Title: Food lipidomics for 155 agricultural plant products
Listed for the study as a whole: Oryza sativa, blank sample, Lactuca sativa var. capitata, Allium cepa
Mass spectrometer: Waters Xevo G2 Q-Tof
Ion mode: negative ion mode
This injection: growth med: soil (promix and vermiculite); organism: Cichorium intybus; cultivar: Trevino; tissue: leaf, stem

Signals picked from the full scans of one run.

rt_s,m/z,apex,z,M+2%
283,844.585,4.2e2,-,-
283,1022.524,4.0e2,-,-
283,694.447,2.3e2,-,-
283,714.498,2.0e2,-,-
284,1010.531,4.5e2,-,-
284,158.974,4.1e2,-,-
284,1025.559,3.3e2,-,-
284,688.558,3.2e2,-,-
284,1069.501,3.2e2,-,-
284,1035.534,3.1e2,-,-
284,975.532,2.1e2,-,-
285,1004.497,6.7e2,-,-
285,1005.514,6.0e2,-,-
285,967.514,4.8e2,-,-
285,195.809,4.3e2,-,-
285,857.603,3.9e2,-,-
285,820.562,5.0e2,-,-
285,1036.545,4.8e2,-,-
285,1009.562,4.6e2,-,-
285,687.558,4.0e2,-,-
285,1015.553,2.0e2,-,-
286,815.549,2.3e2,-,-
286,883.549,2.0e2,-,-
286,998.514,4.7e2,-,-
286,794.560,1.7e2,-,-
287,697.483,3.1e2,-,-
288,917.609,4.1e2,-,-
288,136.051,2.5e2,-,-
288,935.597,1.6e2,-,-
289,695.461,6.3e2,-,-
289,928.643,5.7e2,-,-
289,900.672,5.1e2,-,-
289,919.636,2.5e2,-,-
289,770.563,2.3e2,-,-
289,902.669,2.0e2,-,-
289,840.586,2.0e2,-,-
290,999.546,4.6e2,-,-
290,800.545,3.2e2,-,-
290,915.607,1.6e2,-,-
291,854.613,6.4e2,-,-
291,1017.675,5.7e2,-,-
291,876.647,4.7e2,-,-
291,134.034,1.9e2,-,-
292,826.555,3.7e2,-,-
292,817.653,1.6e2,-,-
292,857.613,5.0e2,-,-
293,615.350,3.2e2,-,-
293,137.011,2.5e2,-,-
293,744.555,6.5e2,-,-
293,677.273,2.6e2,-,-
293,841.567,2.5e2,-,-
293,144.878,1.8e2,-,-
294,467.448,5.5e2,-,-
294,675.277,2.2e2,-,-
294,201.959,1.6e2,-,-
294,896.608,2.3e2,-,-
294,123.055,2.2e2,-,-
294,819.542,2.0e2,-,-
295,672.470,5.3e2,-,-
295,927.507,4.0e2,-,-
295,925.497,3.9e2,-,-
296,954.507,3.0e2,-,-
296,381.373,2.9e2,-,-
296,696.465,4.5e2,-,-
296,987.483,4.1e2,-,-
296,669.461,3.8e2,-,-
296,958.633,2.4e2,-,-
297,844.647,6.4e2,1,-
297,770.567,6.1e2,-,-
297,671.555,3.0e2,-,-
297,859.626,2.5e2,-,-
297,973.550,2.2e2,-,-
297,985.543,1.6e2,-,-
297,862.640,1.6e2,-,-
297,769.552,4.0e2,-,-
297,1049.496,3.5e2,-,-
297,836.627,2.8e2,-,-
297,982.545,2.6e2,-,-
297,644.537,2.0e2,-,-
297,820.556,1.9e2,-,-
297,800.550,5.1e2,1,-
297,687.475,2.5e2,-,-
297,1001.526,2.4e2,-,-
297,959.637,1.6e2,-,-
297,654.570,3.8e2,-,-
297,849.603,1.8e2,-,-
297,821.575,1.8e2,-,-
297,1067.510,1.6e2,-,-
298,952.512,7.3e2,-,-
298,829.588,3.8e2,-,-
298,798.563,3.6e2,-,-
298,459.426,3.5e2,-,-
298,939.515,2.0e2,-,-
298,913.665,1.9e2,-,-
298,674.551,5.6e2,1,-
298,638.569,4.2e2,-,-
298,701.566,4.0e2,-,-
298,856.531,2.7e2,-,-
298,697.483,3.6e2,-,-
298,803.550,3.0e2,-,-
298,1011.542,2.4e2,-,-
298,1004.486,1.5e2,-,-
298,669.445,4.0e2,-,-
298,769.420,3.2e2,-,-
298,861.648,2.5e2,-,-
298,846.618,2.4e2,-,-
298,947.583,2.2e2,-,-
299,767.565,7.0e2,-,-
299,691.430,4.6e2,-,-
299,772.583,2.6e2,-,-
299,603.511,2.0e2,-,-
299,320.708,2.2e2,-,-
299,827.569,2.1e2,-,-
299,1000.515,4.7e2,-,-
300,459.417,5.2e2,-,-
300,996.712,3.6e2,1,-
300,959.479,3.3e2,-,-
300,137.009,3.5e2,-,-
300,1113.495,1.6e2,-,-
300,1014.507,3.4e2,-,-
300,834.603,3.1e2,-,-
300,829.582,2.5e2,-,-
300,841.585,2.5e2,-,-
300,604.511,1.6e2,-,-
300,999.533,5.8e2,-,-
300,461.403,3.6e2,-,-
300,931.634,3.5e2,-,-
300,841.567,3.3e2,-,-
300,824.543,2.4e2,-,-
300,701.571,1.7e2,-,-
300,692.427,1.7e2,-,-
300,812.548,1.6e2,-,-
301,195.811,4.7e2,-,-
301,1008.509,4.0e2,-,-
301,981.512,3.0e2,-,-
301,462.408,2.3e2,-,-
301,561.481,3.6e2,-,-
301,144.881,2.7e2,-,-
301,983.544,2.7e2,-,-
301,828.549,2.4e2,-,-
301,989.489,1.9e2,-,-
301,1099.717,1.8e2,-,-
301,951.512,5.4e2,-,-
301,720.519,5.1e2,-,-
301,120.058,3.0e2,-,-
301,1015.522,1.7e2,-,-
301,693.454,5.1e2,-,-
301,219.847,4.0e2,-,-
301,912.675,3.8e2,-,-
301,134.892,2.0e2,-,-
302,989.629,7.2e2,-,-
302,956.541,3.5e2,-,-
302,720.507,3.1e2,-,-
302,893.657,3.1e2,-,-
302,828.579,3.0e2,-,-
302,1000.551,2.3e2,-,-
302,967.538,1.9e2,-,-
302,840.577,6.1e2,-,-
302,995.547,2.9e2,-,-
302,1085.491,2.2e2,-,-
302,533.446,1.6e2,-,-
302,990.641,2.7e2,1,-
302,561.492,2.2e2,-,-
302,816.555,2.1e2,-,-
303,961.505,4.2e2,-,-
303,1006.514,3.4e2,-,-
303,1022.502,3.0e2,-,-
303,1067.500,2.7e2,-,-
303,1068.530,2.7e2,-,-
303,142.886,2.5e2,-,-
303,999.517,5.4e2,-,-
303,849.600,2.6e2,-,-
303,1068.517,2.4e2,-,-
303,843.595,2.4e2,-,-
303,1037.526,2.3e2,-,-
303,1014.493,2.2e2,-,-
303,867.632,5.5e2,-,-
303,945.514,5.0e2,-,-
303,986.516,3.5e2,-,-
303,876.661,4.6e2,-,-
303,637.512,3.8e2,-,-
303,843.612,3.5e2,-,-
303,805.587,2.6e2,-,-
303,1011.546,2.4e2,-,-
303,869.544,1.7e2,-,-
304,830.587,6.1e2,-,-
304,504.408,5.4e2,-,-
304,943.492,5.1e2,-,-
304,1084.512,2.7e2,-,-
304,637.502,1.9e2,-,-
304,991.538,1.9e2,-,-
304,830.602,5.6e2,-,-
304,944.494,4.9e2,-,-
304,828.561,2.4e2,-,-
304,868.521,1.6e2,-,-
304,195.813,3.8e2,-,-
304,826.564,3.6e2,-,-
304,1005.507,3.4e2,-,-
304,1010.519,3.4e2,-,-
304,699.489,1.6e2,-,-
304,123.060,1.5e2,-,-
304,840.561,6.6e2,-,-
304,109.039,6.1e2,-,-
304,968.515,2.5e2,-,-
304,755.557,1.7e2,-,-
304,1112.497,1.7e2,-,-
305,144.878,4.2e2,-,-
305,772.570,4.0e2,-,-
305,867.645,3.7e2,-,-
305,983.528,3.4e2,-,-
305,893.665,2.6e2,-,-
305,854.581,2.2e2,-,-
305,197.808,3.9e2,-,-
305,696.475,3.6e2,-,-
305,870.547,2.3e2,-,-
305,957.537,1.9e2,-,-
305,802.567,4.9e2,-,-
305,870.620,3.6e2,-,-
305,100.939,3.3e2,-,-
305,835.641,2.6e2,-,-
305,1001.559,2.3e2,-,-
305,797.587,1.9e2,-,-
305,860.637,1.6e2,-,-
305,959.493,7.3e2,-,-
305,998.529,7.2e2,-,-
305,672.478,4.0e2,-,-
305,485.282,3.2e2,-,-
305,957.516,2.5e2,-,-
305,1000.519,2.4e2,-,-
306,1011.524,4.9e2,-,-
306,988.507,3.5e2,-,-
306,187.941,2.4e2,-,-
306,137.008,2.4e2,-,-
306,868.549,2.1e2,-,-
306,324.711,1.6e2,-,-
306,846.650,1.5e2,-,-
306,944.505,4.9e2,-,-
306,322.718,3.1e2,-,-
306,195.809,2.9e2,-,-
306,1015.512,2.8e2,-,-
306,772.580,2.8e2,-,-
306,824.571,2.7e2,-,-
306,855.578,1.9e2,-,-
306,952.519,5.4e2,-,-
306,844.659,5.3e2,-,-
306,861.633,4.5e2,-,-
306,1008.530,2.9e2,-,-
306,803.558,2.4e2,-,-
306,896.618,2.1e2,-,-
306,986.517,7.2e2,1,-
306,995.534,5.2e2,-,-
306,829.593,5.0e2,-,-
306,697.468,3.8e2,-,-
306,1022.489,3.7e2,-,-
306,826.564,3.4e2,-,-
306,796.594,2.5e2,-,-
306,989.512,2.0e2,-,-
307,834.626,6.7e2,1,-
307,840.580,4.9e2,-,-
307,1039.544,1.9e2,-,-
307,596.464,1.8e2,-,-
307,991.490,1.7e2,-,-
307,974.542,1.6e2,-,-
307,821.576,2.7e2,-,-
307,758.475,2.6e2,-,-
307,187.943,2.4e2,-,-
307,801.542,4.7e2,-,-
307,802.556,4.6e2,-,-
307,828.576,4.4e2,-,-
307,973.528,3.4e2,-,-
307,1067.508,2.3e2,-,-
307,1000.529,2.3e2,-,-
307,121.038,1.5e2,-,-
308,626.549,5.7e2,1,-
308,599.525,4.2e2,-,-
308,1023.504,2.5e2,-,-
308,855.600,2.5e2,-,-
308,685.473,2.1e2,-,-
308,959.505,4.6e2,-,-
308,673.485,3.6e2,-,-
308,1085.499,2.9e2,-,-
308,856.603,2.7e2,-,-
308,952.537,4.9e2,-,-
308,320.715,3.0e2,-,-
308,841.576,2.8e2,-,-
308,322.708,1.8e2,-,-
308,1015.505,1.7e2,-,-
308,257.819,1.6e2,-,-
308,669.457,5.2e2,-,-
308,672.462,3.5e2,-,-
308,833.602,3.1e2,-,-
308,691.435,2.0e2,-,-
309,859.632,5.5e2,-,-
309,833.624,3.4e2,-,-
309,694.459,2.6e2,-,-
309,1014.529,2.2e2,-,-
309,100.934,5.9e2,-,-
310,1083.530,5.5e2,-,-
310,1011.558,3.5e2,-,-
310,1013.549,2.1e2,-,-
310,137.009,1.8e2,-,-
310,1075.711,3.1e2,-,-
310,1010.546,3.0e2,-,-
310,935.519,2.4e2,-,-
310,958.528,2.1e2,-,-
311,981.517,6.4e2,-,-
311,978.557,5.2e2,-,-
311,1003.561,4.4e2,-,-
311,999.544,3.8e2,-,-
311,134.895,2.4e2,-,-
312,991.590,2.2e2,-,-
313,197.807,5.9e2,-,-
313,983.551,4.3e2,-,-
313,1032.568,2.5e2,-,-
315,1079.408,6.3e2,1,-
315,1008.543,4.2e2,-,-
315,1096.478,3.4e2,-,-
316,1003.541,4.8e2,-,-
316,1071.381,3.6e2,-,-
316,1011.583,2.0e2,-,-
317,1006.555,7.2e2,-,-
317,467.450,4.5e2,-,-
317,770.576,3.0e2,-,-
317,1016.582,1.8e2,-,-
318,1022.563,7.3e2,-,-
318,1021.572,5.8e2,-,-
318,984.536,4.7e2,1,-
318,993.538,4.6e2,-,-
318,983.535,2.7e2,-,-
318,962.542,2.4e2,-,-
318,1073.386,2.4e2,-,-
318,1098.481,1.8e2,-,-
318,980.534,1.6e2,-,-
319,961.550,3.9e2,-,-
319,1023.533,3.7e2,-,-
319,1026.561,3.2e2,-,-
319,144.883,2.7e2,-,-
319,691.426,1.6e2,-,-
320,769.576,5.3e2,-,-
320,883.525,3.1e2,-,-
320,698.490,2.1e2,-,-
320,830.588,1.6e2,-,-
321,930.518,3.5e2,-,-
321,1011.566,3.5e2,-,-
322,941.674,3.1e2,-,-
322,1049.588,1.9e2,-,-
322,519.437,1.8e2,-,-
322,255.821,1.5e2,-,-
322,197.804,2.7e2,-,-
322,123.058,2.4e2,-,-
322,1045.708,2.1e2,-,-
322,673.474,1.9e2,-,-
322,1112.520,4.8e2,-,-
322,669.446,3.5e2,-,-
322,891.677,3.2e2,-,-
322,896.634,1.8e2,-,-
323,844.603,5.1e2,-,-
323,987.652,4.0e2,-,-
323,841.576,2.5e2,-,-
323,1111.540,4.0e2,-,-
323,696.460,3.8e2,-,-
323,871.625,3.3e2,-,-
323,806.606,3.1e2,-,-
323,785.608,1.8e2,-,-
323,693.587,3.1e2,-,-
323,486.467,6.1e2,-,-
323,843.601,5.9e2,1,-
323,495.478,3.8e2,-,-
323,694.456,3.6e2,-,-
323,927.504,3.4e2,-,-
323,870.612,3.3e2,-,-
323,986.646,2.8e2,-,-
323,144.880,2.3e2,-,-
323,784.561,1.6e2,-,-
324,864.646,5.8e2,-,-
324,1051.508,3.6e2,-,-
324,986.663,3.2e2,-,-
324,925.663,2.8e2,-,-
324,991.508,2.4e2,-,-
324,1023.605,1.9e2,-,-
324,987.533,3.4e2,-,-
324,804.567,3.2e2,-,-
324,884.644,2.7e2,-,-
324,1004.527,2.0e2,-,-
325,924.643,6.0e2,-,-
325,1015.547,4.1e2,-,-
325,320.719,2.0e2,-,-
325,182.837,1.6e2,-,-
325,109.041,6.5e2,-,-
325,536.484,4.0e2,-,-
325,951.517,3.5e2,-,-
325,106.042,3.5e2,-,-
325,1011.598,3.4e2,-,-
325,840.576,2.8e2,-,-
325,832.604,2.6e2,-,-
325,720.631,2.0e2,-,-
325,982.575,1.6e2,-,-
325,867.656,1.6e2,-,-
325,858.623,3.4e2,-,-
325,696.609,2.4e2,-,-
